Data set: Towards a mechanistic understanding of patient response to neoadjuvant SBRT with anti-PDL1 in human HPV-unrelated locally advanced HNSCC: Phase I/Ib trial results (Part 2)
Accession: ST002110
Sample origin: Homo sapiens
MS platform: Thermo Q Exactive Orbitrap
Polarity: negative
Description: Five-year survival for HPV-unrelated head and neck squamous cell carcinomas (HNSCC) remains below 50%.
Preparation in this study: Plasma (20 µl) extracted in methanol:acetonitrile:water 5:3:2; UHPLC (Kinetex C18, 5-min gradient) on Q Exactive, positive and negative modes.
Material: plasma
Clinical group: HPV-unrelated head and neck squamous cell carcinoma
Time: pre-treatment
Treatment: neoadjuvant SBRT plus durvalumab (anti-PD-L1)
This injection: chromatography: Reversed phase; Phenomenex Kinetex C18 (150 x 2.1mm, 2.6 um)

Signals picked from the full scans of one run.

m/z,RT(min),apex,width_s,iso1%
136.890,0.62,5.2e5,2,-
476.083,0.62,4.3e5,1,-
378.019,0.62,4.2e5,1,-
85.028,0.62,3.5e5,2,-
176.935,0.62,3.4e5,1,-
153.867,0.62,2.3e5,1,-
386.976,0.62,2.1e5,1,-
88.986,0.62,1.9e5,3,-
229.082,0.62,1.7e5,1,-
96.968,0.63,3.0e7,1,-
146.045,0.63,1.5e7,2,6
132.945,0.63,6.0e6,2,-
78.958,0.63,4.1e6,2,-
132.029,0.63,4.0e6,2,3
135.029,0.63,3.0e6,1,4
195.050,0.63,2.8e6,1,-
351.012,0.63,2.3e6,1,-
134.942,0.63,2.1e6,2,-
144.869,0.63,1.1e6,1,-
191.055,0.63,1.1e6,1,-
129.018,0.63,1.1e6,2,-
140.975,0.63,1.0e6,1,-
70.945,0.63,9.1e5,1,-
142.972,0.63,9.0e5,1,-
196.842,0.63,8.7e5,2,-
165.039,0.63,7.9e5,1,-
149.044,0.63,7.7e5,2,-
199.969,0.63,7.4e5,2,-
296.038,0.63,6.4e5,2,-
87.971,0.63,6.0e5,1,-
203.067,0.63,6.0e5,1,-
72.942,0.63,5.6e5,1,-
209.030,0.63,4.6e5,2,-
89.968,0.63,4.3e5,1,-
193.035,0.63,4.0e5,1,-
105.018,0.63,4.0e5,2,-
274.105,0.63,4.0e5,2,-
190.892,0.63,3.9e5,1,-
368.985,0.63,3.9e5,1,-
117.018,0.63,3.7e5,2,-
